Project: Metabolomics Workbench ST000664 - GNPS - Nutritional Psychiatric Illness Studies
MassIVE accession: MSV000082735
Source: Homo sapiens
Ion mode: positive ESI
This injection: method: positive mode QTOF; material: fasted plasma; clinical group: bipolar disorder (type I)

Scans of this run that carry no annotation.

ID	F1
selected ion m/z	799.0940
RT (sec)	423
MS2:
787.605 = 10000;
184.073 = 9879;
786.602 = 8254;
788.609 = 5962;
789.606 = 2236;
794.609 = 2054;
799.089 = 1881;
750.511 = 1059;
185.077 = 1032;
751.520 = 727;
625.516 = 709;
626.523 = 690;
627.520 = 622;
749.504 = 523;
770.603 = 505;
604.536 = 461

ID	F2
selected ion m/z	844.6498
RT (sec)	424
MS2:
786.600 = 10000;
844.653 = 1334;
184.074 = 1165

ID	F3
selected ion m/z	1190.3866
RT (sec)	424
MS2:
808.583 = 10000;
786.599 = 9233;
1190.382 = 3452;
787.605 = 1321;
809.591 = 1021;
184.073 = 703;
749.508 = 548;
774.599 = 427

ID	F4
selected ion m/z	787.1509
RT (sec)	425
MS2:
184.073 = 10000;
185.076 = 1485;
125.000 = 751;
785.075 = 475

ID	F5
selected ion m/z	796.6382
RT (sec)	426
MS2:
184.074 = 10000;
787.604 = 9547;
788.608 = 8611;
786.599 = 4584;
655.556 = 3979;
789.611 = 3177;
185.077 = 701;
654.553 = 443

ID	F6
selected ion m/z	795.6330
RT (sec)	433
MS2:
786.599 = 10000;
787.603 = 9707;
184.073 = 7779;
654.552 = 3847;
760.583 = 1124;
185.076 = 886;
761.588 = 871

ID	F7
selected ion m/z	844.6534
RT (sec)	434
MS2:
786.600 = 10000;
844.654 = 1622;
184.074 = 1088

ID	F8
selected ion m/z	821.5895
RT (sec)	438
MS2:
184.074 = 10000;
812.613 = 9594;
813.619 = 7441;
763.600 = 6603;
808.583 = 1252;
185.076 = 1139;
762.592 = 662

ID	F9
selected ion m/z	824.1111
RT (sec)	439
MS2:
812.617 = 10000;
813.618 = 8890;
184.074 = 8869;
824.107 = 2599;
775.524 = 1663;
776.534 = 1204;
651.530 = 1129;
652.539 = 975;
185.077 = 708

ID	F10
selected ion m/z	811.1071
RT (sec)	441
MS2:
184.073 = 10000;
185.077 = 438

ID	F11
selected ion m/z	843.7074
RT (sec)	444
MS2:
785.652 = 10000;
184.074 = 1978;
843.698 = 1759

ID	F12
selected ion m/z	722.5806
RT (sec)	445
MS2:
581.543 = 10000;
580.539 = 1584;
579.536 = 1208

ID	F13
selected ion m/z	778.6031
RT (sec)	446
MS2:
387.290 = 10000;
637.554 = 4689;
392.293 = 4068;
361.274 = 1710;
720.587 = 1212;
418.309 = 1178;
510.295 = 656;
389.305 = 567;
760.562 = 417

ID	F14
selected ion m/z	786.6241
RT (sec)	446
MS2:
786.629 = 10000;
184.074 = 4343;
185.077 = 1232;
784.109 = 425;
768.648 = 416;
125.000 = 215

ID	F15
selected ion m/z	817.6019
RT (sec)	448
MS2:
759.635 = 10000;
184.074 = 3042;
759.568 = 2681

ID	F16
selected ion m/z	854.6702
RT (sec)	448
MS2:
796.622 = 10000;
854.672 = 1547;
184.074 = 1050

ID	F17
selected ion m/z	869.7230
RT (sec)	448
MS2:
811.669 = 10000;
869.721 = 1718;
184.074 = 1624

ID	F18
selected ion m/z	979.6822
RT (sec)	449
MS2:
785.654 = 10000;
979.680 = 2057;
184.074 = 1360

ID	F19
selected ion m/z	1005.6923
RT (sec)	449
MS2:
811.667 = 10000;
1005.698 = 2354;
184.074 = 1228;
811.591 = 999

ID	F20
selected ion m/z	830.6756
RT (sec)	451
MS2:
772.620 = 10000;
830.668 = 3076;
184.073 = 1250

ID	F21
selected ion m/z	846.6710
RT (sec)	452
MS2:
788.613 = 10000;
846.665 = 1455;
184.074 = 1041

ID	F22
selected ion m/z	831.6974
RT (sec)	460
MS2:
831.695 = 10000;
773.651 = 8169;
184.074 = 3193

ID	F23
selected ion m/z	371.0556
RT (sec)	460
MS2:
371.055 = 10000;
195.035 = 7300;
116.967 = 4360;
329.006 = 2771;
268.260 = 1819;
59.063 = 1042;
268.956 = 811;
134.980 = 629;
353.034 = 531;
184.859 = 480;
311.006 = 415;
295.001 = 404;
148.896 = 402;
310.992 = 320

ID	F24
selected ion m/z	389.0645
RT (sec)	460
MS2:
195.036 = 10000;
116.968 = 2627;
371.055 = 1812;
389.064 = 639

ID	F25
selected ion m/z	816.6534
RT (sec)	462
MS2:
184.074 = 10000;
758.564 = 9983;
185.077 = 2047;
186.078 = 821;
810.597 = 626

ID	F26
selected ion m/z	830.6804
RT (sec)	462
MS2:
830.681 = 10000;
772.617 = 2620;
184.073 = 1853;
663.461 = 307;
668.635 = 294;
185.075 = 192;
650.633 = 152;
825.687 = 145

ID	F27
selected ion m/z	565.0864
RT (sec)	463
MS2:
371.054 = 10000;
195.037 = 2327;
329.007 = 1401;
311.001 = 836;
353.046 = 529;
268.951 = 489

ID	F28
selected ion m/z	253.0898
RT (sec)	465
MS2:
195.037 = 10000;
116.968 = 6919;
59.063 = 4106;
253.092 = 1008;
134.978 = 587

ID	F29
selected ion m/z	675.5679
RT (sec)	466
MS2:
675.571 = 10000;
641.515 = 1512;
59.062 = 1445;
640.644 = 864;
184.078 = 270;
184.065 = 154;
596.238 = 139;
60.048 = 88

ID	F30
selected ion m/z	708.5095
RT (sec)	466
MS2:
708.513 = 10000;
663.450 = 5762;
607.393 = 3071;
551.329 = 2351;
495.271 = 1152;
439.212 = 717;
667.245 = 502;
495.306 = 236

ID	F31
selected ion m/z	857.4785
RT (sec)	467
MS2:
799.668 = 10000;
857.484 = 4983;
195.036 = 2896;
184.074 = 1719

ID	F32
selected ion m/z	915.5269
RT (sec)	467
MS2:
721.505 = 10000;
253.089 = 3201;
195.035 = 979;
59.063 = 462;
857.479 = 439

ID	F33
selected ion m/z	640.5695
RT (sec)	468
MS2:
640.568 = 10000;
605.530 = 4812;
339.282 = 2937;
389.071 = 2673;
340.286 = 1896;
371.047 = 1890;
195.037 = 1780;
59.063 = 1754;
341.311 = 1381;
253.084 = 1115;
339.300 = 1033;
623.535 = 933;
342.302 = 778;
366.314 = 715;
622.614 = 699;
605.502 = 690;
312.303 = 660;
565.076 = 555

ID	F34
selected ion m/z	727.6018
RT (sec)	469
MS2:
727.596 = 10000;
686.435 = 1521;
59.063 = 1459;
642.498 = 987;
686.469 = 910;
692.590 = 563;
303.238 = 279;
642.487 = 135;
642.523 = 135

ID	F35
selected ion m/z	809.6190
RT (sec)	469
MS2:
750.578 = 10000;
626.585 = 5317

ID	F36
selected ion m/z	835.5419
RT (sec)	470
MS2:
776.593 = 10000;
652.601 = 5050

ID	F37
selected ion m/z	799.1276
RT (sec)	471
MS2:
184.074 = 10000;
787.666 = 4272;
788.666 = 3647;
750.582 = 1411;
411.044 = 1241;
751.575 = 996;
788.621 = 931;
626.577 = 830;
627.594 = 736;
799.120 = 695;
750.555 = 529;
605.076 = 521;
217.018 = 511

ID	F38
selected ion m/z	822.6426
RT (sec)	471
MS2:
822.645 = 10000;
809.650 = 1929;
184.074 = 1046;
763.582 = 719;
764.609 = 549;
750.573 = 408;
776.594 = 368;
639.588 = 358;
626.592 = 190;
652.599 = 171

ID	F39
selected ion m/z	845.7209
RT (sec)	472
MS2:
787.667 = 10000;
184.074 = 1946;
845.721 = 1390

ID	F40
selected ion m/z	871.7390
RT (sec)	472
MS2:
813.683 = 10000;
184.074 = 1693;
871.736 = 1231

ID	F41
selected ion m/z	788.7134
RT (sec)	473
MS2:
184.073 = 10000;
185.076 = 3029;
770.661 = 1007;
786.131 = 722

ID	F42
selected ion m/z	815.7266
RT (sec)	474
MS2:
184.073 = 10000;
185.077 = 3453;
186.078 = 1239;
797.677 = 911

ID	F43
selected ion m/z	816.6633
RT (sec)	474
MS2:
184.074 = 10000;
758.570 = 9564;
185.076 = 3350;
186.078 = 2162;
798.684 = 646

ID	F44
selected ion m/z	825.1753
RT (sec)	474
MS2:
813.684 = 10000;
814.686 = 8399;
184.074 = 5950;
776.590 = 3223;
825.168 = 2246;
777.600 = 2091;
652.600 = 1825;
819.661 = 1209;
653.601 = 939;
766.550 = 791;
185.078 = 495;
814.624 = 417

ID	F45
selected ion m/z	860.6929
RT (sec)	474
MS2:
802.635 = 10000;
830.631 = 1533;
184.072 = 1262;
809.652 = 1185;
835.666 = 917;
750.581 = 720;
776.596 = 529;
801.536 = 443;
801.102 = 414;
766.560 = 404

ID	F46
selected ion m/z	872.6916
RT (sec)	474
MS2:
814.686 = 10000;
184.073 = 1644;
813.682 = 721

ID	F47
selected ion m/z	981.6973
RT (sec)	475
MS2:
787.668 = 10000;
981.697 = 2402;
184.073 = 1344

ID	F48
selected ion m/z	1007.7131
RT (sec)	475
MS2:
813.684 = 10000;
1007.712 = 2113;
184.073 = 1231

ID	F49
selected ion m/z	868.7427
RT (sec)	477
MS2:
810.601 = 10000;
792.674 = 1660;
184.074 = 1128;
630.616 = 675

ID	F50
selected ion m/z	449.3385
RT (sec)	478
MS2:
449.333 = 10000;
59.064 = 5996;
419.310 = 4890;
410.316 = 2168;
196.045 = 2075;
195.034 = 1265;
116.966 = 623;
272.986 = 544;
255.005 = 526

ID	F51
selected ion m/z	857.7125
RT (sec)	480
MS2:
799.664 = 10000;
184.072 = 2007;
195.036 = 1104;
754.556 = 779;
798.602 = 588;
758.573 = 511;
798.511 = 449;
762.502 = 418;
797.489 = 417

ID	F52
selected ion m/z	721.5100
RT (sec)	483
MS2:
721.504 = 10000;
580.540 = 1895;
184.074 = 590;
59.063 = 341;
661.426 = 174

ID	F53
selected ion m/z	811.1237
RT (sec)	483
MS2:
617.510 = 10000;
792.666 = 5309;
751.580 = 4384;
217.018 = 4224;
627.588 = 3550;
184.074 = 3524;
630.616 = 2436;
264.269 = 1268;
752.593 = 1149;
793.668 = 970;
262.253 = 968;
612.607 = 737;
626.582 = 602;
628.599 = 600;
631.616 = 535

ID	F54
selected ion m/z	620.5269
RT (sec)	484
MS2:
602.584 = 10000;
620.521 = 6221;
236.238 = 2598;
264.267 = 1002;
584.580 = 900;
254.249 = 456

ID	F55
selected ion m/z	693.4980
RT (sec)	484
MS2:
633.477 = 10000;
321.212 = 5458;
295.198 = 1985;
576.567 = 1854;
377.236 = 1332;
339.218 = 889

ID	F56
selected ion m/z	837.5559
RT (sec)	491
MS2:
643.527 = 10000;
778.603 = 6992;
837.561 = 3997;
654.612 = 2946;
217.018 = 2368;
777.604 = 867;
653.605 = 681;
823.669 = 567;
824.677 = 566

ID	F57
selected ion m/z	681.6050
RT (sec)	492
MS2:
681.605 = 10000;
664.457 = 3699;
59.063 = 2539;
608.398 = 975;
552.335 = 960;
496.270 = 512;
60.065 = 396;
603.024 = 214;
621.050 = 203;
602.596 = 186;
607.396 = 179;
495.273 = 162;
427.013 = 156

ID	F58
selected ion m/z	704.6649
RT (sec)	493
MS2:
704.666 = 10000;
59.063 = 1060;
184.074 = 540;
628.603 = 313;
646.614 = 125;
185.078 = 102;
702.389 = 81;
262.251 = 76;
264.265 = 61

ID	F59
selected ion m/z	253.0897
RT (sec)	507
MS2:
195.036 = 10000;
116.968 = 6558;
59.063 = 4536;
253.090 = 1130;
134.979 = 612

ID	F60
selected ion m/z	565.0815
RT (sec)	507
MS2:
371.055 = 10000;
195.036 = 2035;
329.008 = 1119;
565.084 = 651

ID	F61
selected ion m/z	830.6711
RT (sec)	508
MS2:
823.659 = 10000;
184.072 = 4140;
764.589 = 2813;
650.638 = 1957;
778.591 = 1878;
640.599 = 1589;
654.615 = 1426;
778.621 = 1350;
813.653 = 1131;
795.679 = 1119;
772.624 = 1076;
668.661 = 1068;
821.717 = 948;
779.620 = 646;
772.571 = 643;
533.421 = 572;
824.711 = 570;
765.589 = 549

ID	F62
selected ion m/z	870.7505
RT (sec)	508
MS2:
870.745 = 10000;
812.618 = 2891;
794.685 = 1024;
632.631 = 385;
184.072 = 349;
837.682 = 244;
59.063 = 243;
810.662 = 142;
815.683 = 138;
676.629 = 136;
852.718 = 126;
614.616 = 121;
264.271 = 118;
838.681 = 116

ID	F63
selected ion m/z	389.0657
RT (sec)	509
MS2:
195.037 = 10000;
116.969 = 2598;
371.056 = 2040;
389.065 = 790

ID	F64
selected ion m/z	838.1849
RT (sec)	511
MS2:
778.606 = 10000;
654.615 = 6728;
779.612 = 6019;
655.618 = 2586;
838.185 = 2043;
644.592 = 1307

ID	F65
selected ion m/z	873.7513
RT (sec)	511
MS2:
815.699 = 10000;
184.074 = 1710;
873.744 = 1174

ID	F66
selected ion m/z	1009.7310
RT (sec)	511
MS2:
815.698 = 10000;
1009.731 = 2009;
184.073 = 1066

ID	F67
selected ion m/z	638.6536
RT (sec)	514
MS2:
638.653 = 10000;
603.535 = 4492;
339.291 = 3894;
621.324 = 1376;
59.063 = 1366;
636.574 = 609;
621.543 = 602;
509.189 = 409;
621.305 = 394;
621.562 = 301;
620.634 = 301;
311.294 = 213;
311.308 = 213;
281.245 = 202;
280.316 = 202

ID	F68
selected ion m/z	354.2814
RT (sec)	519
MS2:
354.287 = 10000;
103.075 = 3599;
175.132 = 3115;
59.052 = 1324;
233.981 = 1215;
163.130 = 1039;
251.999 = 969;
232.981 = 518;
337.217 = 498;
119.068 = 444;
148.890 = 331;
59.064 = 312;
57.070 = 256;
87.046 = 253

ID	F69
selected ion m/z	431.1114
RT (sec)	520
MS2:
237.083 = 10000;
195.035 = 7051;
116.967 = 1458;
431.116 = 843

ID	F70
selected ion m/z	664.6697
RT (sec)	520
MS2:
664.670 = 10000;
646.642 = 2229;
59.063 = 1411;
279.289 = 379;
278.283 = 302;
647.554 = 284;
628.640 = 245;
608.400 = 217;
606.617 = 181;
280.291 = 171;
629.547 = 149;
588.611 = 120;
606.593 = 95;
440.211 = 92;
629.569 = 89

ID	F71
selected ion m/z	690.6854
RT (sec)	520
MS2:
690.688 = 10000;
59.062 = 1176;
632.623 = 536;
369.331 = 161;
575.492 = 126;
369.351 = 106;
688.488 = 101;
393.335 = 97;
672.625 = 73;
184.076 = 57;
614.618 = 52

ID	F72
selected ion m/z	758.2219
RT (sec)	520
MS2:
758.222 = 10000;
184.073 = 2355;
281.051 = 1458;
503.106 = 1423;
341.015 = 607;
429.089 = 558;
415.042 = 493;
355.074 = 437;
299.059 = 202;
295.115 = 172;
221.082 = 162;
207.030 = 135;
415.024 = 108;
369.119 = 108;
147.065 = 97

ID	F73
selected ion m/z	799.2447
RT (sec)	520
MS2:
411.046 = 10000;
799.248 = 7368;
217.019 = 5107;
605.079 = 3308;
587.063 = 1172;
59.062 = 760;
184.073 = 629;
393.042 = 567

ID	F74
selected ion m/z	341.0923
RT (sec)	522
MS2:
341.096 = 10000;
259.065 = 1434;
152.064 = 274;
166.080 = 239;
165.065 = 238;
233.028 = 226;
229.049 = 224;
229.037 = 168;
215.033 = 163;
59.061 = 128;
265.058 = 90
